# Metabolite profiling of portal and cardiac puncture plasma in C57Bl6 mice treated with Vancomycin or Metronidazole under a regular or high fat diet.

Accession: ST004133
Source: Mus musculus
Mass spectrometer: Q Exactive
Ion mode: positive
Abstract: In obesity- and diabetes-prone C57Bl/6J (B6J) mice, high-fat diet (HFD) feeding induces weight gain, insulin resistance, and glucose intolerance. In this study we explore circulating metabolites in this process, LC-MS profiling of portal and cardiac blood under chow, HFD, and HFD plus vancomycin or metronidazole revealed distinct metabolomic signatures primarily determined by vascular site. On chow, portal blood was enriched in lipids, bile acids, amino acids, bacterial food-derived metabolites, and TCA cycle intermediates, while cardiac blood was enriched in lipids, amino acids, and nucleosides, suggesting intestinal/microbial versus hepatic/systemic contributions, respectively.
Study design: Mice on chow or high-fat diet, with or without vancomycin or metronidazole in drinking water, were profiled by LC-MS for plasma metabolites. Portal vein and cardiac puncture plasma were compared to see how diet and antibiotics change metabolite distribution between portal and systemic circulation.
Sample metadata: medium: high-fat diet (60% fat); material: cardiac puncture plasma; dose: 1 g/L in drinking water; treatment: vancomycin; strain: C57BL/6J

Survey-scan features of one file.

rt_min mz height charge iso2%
5.73 79.021 4.9e7 - -
5.76 79.021 4.8e7 1 -
5.78 368.422 4.9e6 1 3
5.80 494.209 1.1e7 1 3
5.83 79.021 4.1e7 - -
5.84 79.021 4.3e7 - -
5.84 166.071 3.6e6 - -
5.86 166.071 3.4e6 1 -
5.88 79.021 3.8e7 - -
5.89 79.021 3.7e7 - -
5.96 79.021 3.6e7 - -
5.96 309.055 2.2e7 1 8
5.96 214.251 1.2e7 1 -
5.96 130.158 3.9e6 - -
5.97 74.096 3.3e6 - -
5.99 487.175 5.2e6 1 4
6.00 217.153 4.4e6 1 -
6.01 79.021 3.2e7 - -
6.02 79.021 2.9e7 - -
6.02 244.091 7.8e6 1 -
6.02 112.050 5.9e6 1 -
6.03 266.073 5.6e6 1 1
6.04 130.158 5.4e7 1 -
6.06 387.081 2.1e8 1 8
6.06 130.158 9.3e7 1 -
6.07 79.021 2.7e7 - -
6.08 302.212 4.0e6 1 4
6.08 79.021 2.7e7 - -
6.08 131.162 7.6e6 - -
6.09 203.138 9.7e6 1 1
6.10 74.096 3.6e6 - -
6.11 79.021 2.7e7 - -
6.12 112.050 5.9e6 1 -
6.12 455.185 5.5e6 1 3
6.13 79.021 2.8e7 - -
6.15 223.106 5.6e6 1 1
6.16 136.111 3.8e6 1 -
6.17 74.096 4.2e6 1 -
6.19 150.057 4.5e6 1 4
6.23 126.021 5.6e7 - -
6.23 103.053 4.5e6 - -
6.23 121.087 4.9e6 - -
6.23 167.015 4.6e6 - -
6.23 187.021 1.1e8 - -
6.23 189.017 4.9e6 - -
6.24 204.048 7.7e9 1 4
6.24 417.128 3.8e6 - -
6.24 245.073 1.6e8 1 4
6.24 228.047 3.8e7 1 5
6.24 118.064 3.2e6 - -
6.25 104.061 2.1e7 - -
6.25 188.024 9.8e6 - -
6.25 222.058 7.9e6 - -
6.25 103.053 5.6e6 - -
6.26 207.055 3.3e6 - -
6.26 329.061 1.9e8 1 10
6.27 704.101 9.0e6 1 28
6.27 579.089 9.3e6 - -
6.27 454.075 4.0e6 - -
6.29 108.011 3.9e6 - -
6.30 126.021 3.8e8 1 5
6.30 501.063 8.0e6 1 18
6.30 376.048 4.6e6 - -
6.30 251.035 6.5e7 - -
6.30 79.021 2.0e7 - -
6.30 253.031 5.8e6 - -
6.30 626.075 5.7e6 1 26
6.30 167.047 3.7e6 - -
6.31 135.080 7.5e6 1 -
6.32 152.106 3.5e6 1 -
6.32 148.003 9.7e6 1 5
6.33 79.021 1.9e7 1 6
6.34 79.021 1.8e7 1 6
6.34 216.067 9.6e6 1 4
6.35 74.096 5.2e6 1 -
6.36 327.065 3.6e6 1 -
6.37 79.021 1.8e7 - -
6.38 526.290 3.8e6 1 -
6.39 160.075 5.9e6 1 -
6.40 202.052 2.3e8 1 -
6.40 243.078 1.4e7 1 -
6.40 403.096 1.2e7 1 8
6.40 482.321 8.5e6 1 4
6.40 185.026 6.8e6 1 -
6.40 604.141 3.5e6 1 27
6.40 502.290 6.7e6 1 -
6.42 413.284 1.8e7 1 3
6.45 79.021 1.6e7 - -
6.46 478.290 4.5e6 1 -
6.46 397.289 4.4e6 1 2
6.46 74.096 5.1e6 - -
6.47 454.290 6.1e6 1 4
6.48 309.178 1.5e8 1 2
6.48 331.160 8.0e6 1 2
6.48 74.096 4.7e6 - -
6.50 427.300 1.3e8 1 3
6.52 171.148 3.6e6 1 -
6.52 79.021 1.4e7 - -
6.53 79.021 1.4e7 1 -
6.54 74.096 6.3e6 1 -
6.57 79.021 1.2e7 - -
6.57 445.310 1.6e7 1 3
6.57 136.047 6.6e6 1 -
6.58 114.065 9.9e7 1 -
6.58 227.123 7.2e6 1 -
6.60 766.567 4.3e6 1 -
6.62 79.021 7.8e6 - -
6.64 136.111 3.4e6 1 -
6.64 796.576 3.2e6 1 -
6.65 205.096 4.1e7 1 1
6.65 188.069 2.0e7 1 1
6.66 782.562 1.5e8 1 -
6.66 86.949 5.7e6 - -
6.66 86.948 4.3e6 - -
6.67 768.582 3.8e6 1 15
6.67 234.068 3.3e6 1 6
6.68 86.950 5.2e6 - -
6.68 426.355 3.4e6 1 -
6.69 784.575 5.2e7 1 -
6.70 87.398 7.8e6 - -
6.70 786.593 2.2e8 1 17
6.70 87.509 4.0e6 - -
6.71 87.398 8.4e6 - -
6.71 87.396 5.9e6 - -
6.72 772.578 5.7e6 1 28
6.73 756.546 6.3e6 - -
6.73 84.282 6.5e6 - -
6.75 757.550 3.3e6 - -
6.75 758.562 3.1e8 1 -
6.75 84.283 1.2e7 - -
6.75 84.282 8.7e6 - -
6.75 84.395 5.5e6 - -
6.75 84.393 4.0e6 - -
6.77 74.096 4.2e6 - -
6.77 400.339 3.9e6 1 5
6.78 732.547 7.7e6 1 -
6.78 746.599 4.4e6 1 11
6.78 780.544 3.8e6 1 -
6.78 763.593 3.3e6 1 5
6.79 79.021 7.9e6 1 -
6.80 734.563 2.5e7 1 12
6.80 74.096 6.4e6 - -
6.80 166.085 3.6e6 - -
6.84 79.021 8.1e6 - -
6.84 74.096 8.8e6 - -
6.85 166.085 8.6e7 1 -
6.85 79.021 8.7e6 - -
6.85 120.080 1.9e7 1 -
6.85 128.130 4.5e6 1 -
6.87 174.135 4.0e7 1 -
6.87 128.130 5.5e6 1 -
6.87 173.129 3.8e6 - -
6.89 74.096 1.2e7 - -
6.90 79.021 7.9e6 - -
6.91 74.096 1.4e7 - -
6.93 74.096 1.3e7 - -
6.96 79.021 7.7e6 - -
6.97 171.148 5.2e8 1 -
6.98 182.080 3.1e7 1 -
6.98 165.054 4.4e6 - -
6.98 193.130 1.1e8 1 -
6.98 363.270 2.6e7 1 3
6.98 341.288 6.0e6 1 16
6.98 172.145 4.0e6 1 -
6.98 72.080 3.9e6 1 -
7.02 79.021 8.1e6 - -
7.02 74.096 1.4e7 - -
7.03 74.096 1.4e7 1 -
7.03 79.021 7.2e6 - -
7.05 74.096 1.6e7 1 -
7.05 79.021 6.6e6 - -
7.06 132.101 1.7e7 - -
7.07 79.021 7.3e6 - -
7.10 86.096 1.4e7 1 -
7.10 132.101 8.0e7 1 -
7.10 133.104 5.6e6 1 -
7.10 176.065 3.7e6 1 -
7.11 86.096 1.4e7 1 -
7.12 74.096 2.1e7 1 -
7.12 79.021 6.9e6 - -
7.14 74.096 2.3e7 1 -
7.15 74.096 2.3e7 1 -
7.15 150.057 5.7e6 - -
7.16 74.096 2.3e7 - -
7.16 79.021 6.2e6 - -
7.18 150.057 2.0e7 1 4
7.18 785.645 5.4e6 1 -
7.20 132.101 2.4e7 - -
7.20 284.242 4.4e6 1 1
7.20 86.096 5.8e6 - -
7.21 79.021 6.4e6 - -
7.21 787.661 4.0e6 1 14
7.23 132.101 5.2e7 1 -
7.23 86.096 1.0e7 1 -
7.24 74.096 1.3e7 - -
7.27 79.021 6.4e6 - -
7.27 74.096 1.4e7 - -
7.31 703.568 2.5e7 1 10
7.32 74.096 1.2e7 1 -
7.32 74.096 1.3e7 1 -
7.32 701.553 4.6e6 1 -
7.33 74.096 1.3e7 1 -
7.34 116.106 4.0e6 1 -
7.35 74.096 1.3e7 - -
7.36 74.096 1.1e7 - -
7.36 725.550 5.0e6 1 -
7.37 102.127 3.3e6 - -
7.39 770.843 8.4e6 1 5
7.40 430.911 4.1e7 - -
7.40 634.871 1.2e7 1 5
7.40 702.857 1.0e7 - -
7.40 227.953 8.9e6 - -
7.41 498.898 2.4e7 1 3
7.41 566.884 1.5e7 1 5
7.42 226.950 2.7e8 - -
7.42 90.976 1.2e8 - -
7.42 158.963 7.9e7 1 -
7.42 362.923 4.3e7 - -
7.42 294.936 2.4e7 1 -
7.42 228.954 3.2e6 - -
7.47 90.976 8.5e7 - -
7.47 74.096 1.2e7 - -
7.47 79.021 4.8e6 - -
7.50 90.976 3.2e7 - -
7.50 74.096 1.4e7 1 -
7.50 79.021 5.4e6 - -
7.52 72.080 6.1e6 - -
7.52 298.022 5.3e6 1 1
7.53 79.021 6.1e6 - -
7.53 162.049 2.2e7 1 -
7.54 126.136 1.5e7 - -
7.55 118.085 5.3e7 1 -
7.55 72.080 8.2e6 1 -
7.55 126.136 2.2e7 1 -
7.55 170.099 5.0e6 1 -
7.56 80.130 4.1e6 1 -
7.58 104.106 1.0e7 - -
7.59 102.127 4.1e6 - -
7.60 358.205 3.5e7 1 2
7.60 104.106 1.3e7 1 -
7.60 74.096 1.3e7 - -
7.60 568.335 9.2e6 1 -
7.61 74.096 1.4e7 1 -
7.63 546.351 3.8e6 - -
7.63 566.317 3.2e6 1 -
7.65 544.337 2.1e7 1 -
7.66 74.096 1.2e7 - -
7.66 522.352 1.2e7 1 -
7.66 104.106 6.7e6 - -
7.66 79.021 5.6e6 - -
7.67 79.021 5.0e6 - -
7.67 74.096 1.0e7 - -
7.69 104.106 2.0e7 1 -
7.69 122.924 5.3e7 - -
7.69 124.922 8.4e6 1 -
7.69 274.871 7.2e6 - -
7.69 212.850 3.6e6 - -
7.71 122.924 6.0e7 1 15
7.71 290.845 2.3e7 1 28
7.71 206.884 2.1e7 1 21
7.71 606.291 3.5e6 1 9
7.72 104.106 2.5e7 1 -
7.73 646.283 5.0e6 1 16
7.73 562.323 5.0e7 1 8
7.73 524.368 8.6e7 1 6
7.75 79.021 5.0e6 - -
7.76 195.976 4.1e6 1 14
7.76 582.291 1.4e7 1 5
7.76 546.351 4.8e6 1 -
7.77 544.336 3.6e7 1 -
7.77 120.065 1.2e7 1 1
7.77 560.307 1.4e7 1 -
7.77 148.059 1.2e7 1 1
7.78 522.352 4.5e7 1 -
7.79 74.096 9.3e6 - -
7.79 79.021 5.5e6 - -
7.79 510.352 4.6e6 1 5
7.82 558.291 1.8e7 1 5
7.83 520.337 1.4e8 1 -
7.83 542.319 8.9e6 1 -
7.84 106.049 1.1e7 1 -
7.84 522.342 5.2e6 1 -
7.85 498.343 1.0e7 - -
7.85 535.296 5.0e6 - -
7.86 496.337 2.3e8 1 -
7.86 534.292 1.9e7 - -
7.86 518.319 1.6e7 1 -
7.89 74.096 9.3e6 - -
7.89 104.106 8.7e6 - -
7.91 494.321 4.8e6 1 -
7.91 74.096 1.1e7 - -
7.92 90.054 1.3e7 - -
7.93 79.021 5.6e6 - -
7.95 90.054 5.6e7 - -
7.95 74.096 9.8e6 - -
7.97 134.018 6.8e6 1 -
7.97 482.357 4.5e6 1 4
7.99 74.096 1.1e7 - -
7.99 79.021 5.4e6 - -
8.00 131.117 3.6e6 1 -
8.02 74.096 1.1e7 - -
8.02 102.127 3.9e6 - -
8.04 74.096 1.1e7 - -
8.04 132.065 4.5e6 1 1
8.04 79.021 5.3e6 - -
8.06 232.153 2.0e7 1 1
8.06 74.096 1.2e7 1 -
8.06 76.039 3.6e6 - -
8.07 76.039 6.8e6 - -
8.09 133.060 1.5e7 1 1
8.09 155.042 1.4e7 1 1
8.09 76.039 8.6e6 1 -
8.09 171.016 7.0e6 1 7
8.09 177.024 3.8e6 1 -
8.10 130.086 8.7e6 1 1
8.10 76.039 7.3e6 1 1
8.11 79.021 5.2e6 - -
8.12 74.096 1.0e7 - -
8.14 74.096 1.1e7 - -
8.16 79.021 5.6e6 - -
8.16 76.075 4.9e6 1 -
8.16 102.127 3.8e6 - -
8.17 74.096 1.1e7 1 -
8.17 152.031 3.6e6 - -
8.18 79.021 5.6e6 - -
8.19 185.031 3.7e7 1 7
8.19 102.127 3.2e6 - -
8.20 151.047 6.7e6 1 -
8.20 169.057 7.5e7 1 1
8.20 84.044 4.1e6 1 -
8.21 147.075 3.0e8 1 1
8.21 130.049 1.1e8 1 1
8.21 148.079 1.7e7 1 1
8.21 152.031 6.1e6 - -
8.21 290.157 6.1e6 1 1
8.23 116.070 1.7e8 1 -
8.23 117.073 8.7e6 1 -
8.23 70.065 5.5e6 1 -
8.25 79.021 5.5e6 - -
8.26 104.106 1.4e7 - -
8.27 360.135 5.9e6 1 4
8.27 104.106 4.5e7 - -
8.28 74.096 9.8e6 - -
8.29 79.021 5.1e6 - -
8.29 137.070 1.7e7 1 -
8.29 102.127 3.4e6 - -
8.32 104.106 4.9e8 1 -
8.34 104.106 5.0e8 1 -
8.34 79.021 5.2e6 - -
8.36 79.021 5.0e6 - -
8.37 74.096 9.4e6 - -
8.37 365.114 4.2e6 1 5
8.37 102.127 3.3e6 - -
8.38 218.137 1.6e7 1 1
8.40 132.076 6.7e7 - -
8.40 74.096 9.9e6 - -
8.40 160.132 9.0e6 1 -
8.42 133.073 3.5e6 - -
8.44 154.058 2.4e7 - -
8.44 263.144 2.4e7 1 1
8.44 133.079 2.3e7 1 -
8.44 74.096 9.3e6 - -
8.44 136.047 7.3e6 1 -
8.44 170.032 5.5e6 1 -
8.44 416.194 4.1e6 - -
8.45 132.076 5.0e8 1 -
8.45 79.021 4.8e6 1 -
8.46 285.126 1.4e7 1 -
8.46 133.073 5.4e6 1 -
8.46 90.054 3.6e6 1 -
8.49 79.021 4.8e6 - -
8.51 74.096 1.1e7 - -
8.51 79.021 5.2e6 - -
8.51 102.127 3.5e6 - -
8.52 176.102 1.9e7 1 1
8.52 159.075 6.9e6 1 1
8.54 74.096 1.0e7 - -
8.55 184.984 4.9e6 - -
8.55 182.984 5.9e6 - -
8.56 153.069 3.5e6 - -
8.59 153.069 7.7e6 2 -
8.60 305.129 1.2e7 1 5
8.60 173.582 3.4e6 2 -
8.61 79.021 4.7e6 - -
8.63 74.096 9.6e6 - -
8.63 79.021 4.8e6 - -
8.67 74.096 1.0e7 - -
8.67 104.070 5.6e6 1 -
8.69 153.032 6.5e6 1 -
8.69 152.035 5.4e6 1 7
8.69 169.045 4.6e6 - -
8.69 128.018 8.2e6 1 16
8.70 265.013 3.4e6 1 32
8.71 151.034 4.7e7 1 -
8.71 110.008 7.7e6 1 -
8.73 204.122 4.4e8 1 1
8.73 79.021 4.4e6 - -
8.76 79.021 5.0e6 - -
8.79 74.096 1.0e7 - -
8.82 146.117 5.3e7 1 -
